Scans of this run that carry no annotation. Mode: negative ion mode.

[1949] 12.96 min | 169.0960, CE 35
71.012, 9;
102.872, 3;
121.871, 3;
125.095, 7;
142.121, 7;
169.096, 100

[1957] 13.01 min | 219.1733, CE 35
219.097, 1;
219.173, 100;
219.209, 1;
219.263, 1

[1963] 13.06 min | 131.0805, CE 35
87.043, 6;
88.039, 2;
89.941, 2;
131.080, 100

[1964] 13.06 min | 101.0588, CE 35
56.994, 100;
60.991, 55;
61.987, 2;
73.028, 2;
74.992, 3;
99.041, 4;
101.059, 93

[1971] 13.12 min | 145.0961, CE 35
56.994, 20;
71.048, 3;
83.048, 5;
100.924, 3;
100.984, 3;
101.059, 9;
102.054, 5;
128.033, 5;
145.096, 100

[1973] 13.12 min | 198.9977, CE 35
58.992, 22;
65.884, 1;
68.994, 25;
78.957, 3;
91.039, 1;
128.952, 2;
128.995, 100;
129.033, 2;
130.991, 2;
132.982, 1;
146.986, 14;
154.958, 2;
176.941, 3

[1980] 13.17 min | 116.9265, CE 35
60.991, 4;
72.968, 3;
73.028, 4;
74.992, 1;
99.924, 18;
100.924, 1;
116.926, 100

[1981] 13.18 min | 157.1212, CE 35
74.992, 7;
78.957, 4;
90.969, 67;
113.059, 3;
113.095, 3;
157.121, 100

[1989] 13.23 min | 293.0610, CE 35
78.957, 31;
96.968, 100;
131.080, 65;
156.077, 5;
161.156, 5;
173.102, 39;
220.145, 11;
221.152, 19;
236.103, 15;
258.011, 13;
276.022, 13

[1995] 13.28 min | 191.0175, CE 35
57.033, 9;
71.012, 5;
75.007, 3;
85.028, 31;
87.007, 92;
87.027, 3;
88.010, 5;
101.022, 3;
111.007, 100;
112.010, 13;
129.017, 7;
164.938, 4;
191.018, 8

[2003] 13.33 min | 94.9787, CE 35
76.968, 100;
94.979, 75

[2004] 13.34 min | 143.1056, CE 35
62.058, 3;
76.989, 34;
78.998, 5;
83.962, 3;
84.970, 4;
99.043, 7;
99.924, 100;
136.833, 4;
141.020, 4;
143.105, 91

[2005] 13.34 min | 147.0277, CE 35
57.033, 24;
59.002, 23;
59.012, 37;
85.027, 69;
87.007, 67;
103.058, 35;
129.018, 31;
147.027, 100

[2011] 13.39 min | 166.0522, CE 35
60.991, 1;
68.994, 11;
79.955, 36;
80.963, 3;
122.031, 1;
122.965, 4;
140.976, 2;
166.052, 100

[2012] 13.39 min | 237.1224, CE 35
53.900, 2;
61.986, 3;
66.094, 2;
78.957, 4;
158.922, 2;
166.052, 16;
193.132, 15;
218.908, 3;
237.122, 100

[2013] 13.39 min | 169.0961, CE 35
71.012, 9;
78.957, 6;
97.064, 4;
115.108, 5;
125.095, 19;
142.122, 7;
169.096, 100

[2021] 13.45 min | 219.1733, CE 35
219.078, 1;
219.117, 1;
219.173, 100;
219.216, 1;
219.258, 1

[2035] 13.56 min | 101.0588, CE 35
56.994, 100;
60.991, 56;
61.986, 2;
74.992, 4;
99.041, 4;
101.059, 75

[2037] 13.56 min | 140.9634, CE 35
56.994, 3;
60.991, 1;
74.992, 100;
75.872, 2;
75.993, 8;
78.957, 2;
89.889, 1;
95.012, 2;
97.929, 1;
140.964, 3

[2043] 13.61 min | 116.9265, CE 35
60.991, 7;
72.968, 3;
73.028, 4;
74.992, 1;
99.007, 1;
99.924, 15;
116.926, 100

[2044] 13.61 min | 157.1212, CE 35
74.992, 15;
75.993, 4;
78.957, 5;
90.969, 100;
113.059, 7;
134.971, 2;
137.137, 3;
157.121, 88

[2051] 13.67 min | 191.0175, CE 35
57.033, 9;
59.012, 5;
71.012, 7;
83.012, 4;
85.028, 35;
87.007, 88;
88.010, 5;
90.970, 4;
101.022, 4;
111.007, 100;
112.010, 13;
129.017, 10;
164.938, 4;
191.018, 6

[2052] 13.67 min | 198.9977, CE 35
53.071, 1;
58.992, 19;
68.994, 23;
74.992, 3;
78.957, 5;
128.995, 100;
130.990, 2;
132.982, 2;
146.985, 14;
154.958, 5;
155.106, 2;
172.975, 3;
176.940, 8

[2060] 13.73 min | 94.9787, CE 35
76.968, 100;
94.979, 79

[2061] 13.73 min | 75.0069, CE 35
53.904, 2;
54.402, 2;
54.756, 2;
56.703, 2;
56.792, 2;
64.819, 2;
72.991, 3;
75.007, 100

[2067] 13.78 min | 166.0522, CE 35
60.991, 1;
68.994, 10;
79.955, 34;
80.963, 4;
122.031, 1;
122.965, 3;
140.976, 2;
166.052, 100

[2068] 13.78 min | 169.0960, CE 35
78.957, 10;
96.967, 6;
123.092, 6;
125.095, 22;
142.122, 11;
169.096, 100

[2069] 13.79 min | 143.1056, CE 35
65.050, 3;
76.989, 43;
78.998, 9;
99.043, 8;
99.924, 89;
143.105, 100

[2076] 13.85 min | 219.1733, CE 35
219.086, 1;
219.173, 100;
219.219, 1;
219.250, 1;
219.271, 1

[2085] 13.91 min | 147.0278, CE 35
59.012, 36;
66.976, 32;
78.957, 77;
87.007, 71;
138.947, 32;
147.028, 100

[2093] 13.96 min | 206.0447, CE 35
56.994, 5;
72.060, 2;
74.992, 12;
79.955, 7;
82.949, 2;
122.874, 2;
140.963, 3;
140.977, 2;
166.052, 100;
188.938, 5

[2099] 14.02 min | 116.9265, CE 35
60.991, 8;
72.968, 2;
73.028, 5;
74.992, 1;
99.924, 17;
116.926, 100

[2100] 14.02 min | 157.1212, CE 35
74.992, 13;
78.957, 4;
90.947, 2;
90.969, 97;
113.059, 6;
129.053, 2;
133.016, 2;
157.121, 100

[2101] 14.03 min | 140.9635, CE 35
56.994, 2;
60.992, 2;
74.992, 100;
75.993, 8;
78.957, 2;
117.039, 3;
129.968, 1;
140.963, 3

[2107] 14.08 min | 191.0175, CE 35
57.033, 8;
73.028, 5;
82.081, 4;
85.027, 29;
87.007, 88;
101.023, 5;
111.007, 100;
112.010, 8;
129.017, 6;
164.937, 8;
191.018, 7

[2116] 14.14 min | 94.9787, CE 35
76.968, 100;
94.979, 87

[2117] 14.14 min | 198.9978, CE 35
58.992, 21;
67.911, 1;
68.994, 25;
74.992, 3;
78.957, 4;
108.989, 1;
128.995, 100;
129.035, 2;
130.990, 2;
146.985, 15;
154.958, 5;
172.974, 3;
176.939, 5

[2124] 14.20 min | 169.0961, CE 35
59.073, 5;
66.033, 5;
71.012, 11;
78.957, 28;
83.082, 6;
97.069, 6;
107.057, 5;
125.096, 10;
169.096, 100

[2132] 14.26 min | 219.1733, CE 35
78.957, 1;
219.173, 100

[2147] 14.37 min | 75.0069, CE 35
59.457, 2;
65.045, 2;
70.521, 2;
75.007, 100

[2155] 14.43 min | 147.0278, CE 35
59.012, 27;
85.027, 35;
87.007, 56;
97.132, 28;
122.913, 25;
147.028, 100

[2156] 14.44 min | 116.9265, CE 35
59.012, 1;
60.991, 9;
72.968, 4;
73.028, 6;
74.992, 1;
99.006, 1;
99.924, 18;
116.926, 100

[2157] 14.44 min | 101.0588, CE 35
56.994, 100;
57.033, 1;
60.991, 51;
61.995, 1;
73.028, 1;
74.992, 3;
99.040, 6;
101.059, 76

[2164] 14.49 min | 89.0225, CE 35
59.012, 3;
71.012, 3;
73.010, 3;
89.022, 100

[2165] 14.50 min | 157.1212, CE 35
74.992, 13;
78.957, 6;
90.948, 3;
90.969, 100;
94.940, 2;
113.059, 7;
133.016, 3;
157.121, 87

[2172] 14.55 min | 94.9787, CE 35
76.968, 100;
94.979, 82

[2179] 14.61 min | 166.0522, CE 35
60.991, 2;
68.994, 10;
79.955, 37;
79.976, 1;
80.963, 3;
122.965, 5;
140.976, 3;
166.052, 100

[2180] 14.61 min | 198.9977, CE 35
58.992, 21;
68.994, 27;
74.992, 3;
78.957, 5;
128.954, 2;
128.995, 100;
130.990, 2;
132.982, 2;
142.056, 2;
146.986, 16;
154.958, 7;
172.975, 4;
176.939, 5

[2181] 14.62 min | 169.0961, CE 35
71.012, 8;
115.854, 5;
125.095, 11;
142.121, 9;
169.096, 100

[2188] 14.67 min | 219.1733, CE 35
78.957, 1;
219.173, 100

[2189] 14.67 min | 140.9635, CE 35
56.994, 2;
67.928, 1;
74.992, 100;
75.993, 5;
96.958, 2;
117.039, 2;
140.963, 2

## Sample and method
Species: Mus musculus
MS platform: Thermo Q Exactive Orbitrap
Treatment: 13C-glucose infusion of dam for 3 hours
Genotype: wild type dam
Health: normal pregnancy (euglycemic)
Material: fetal brain
Time: embryonic day 15
Data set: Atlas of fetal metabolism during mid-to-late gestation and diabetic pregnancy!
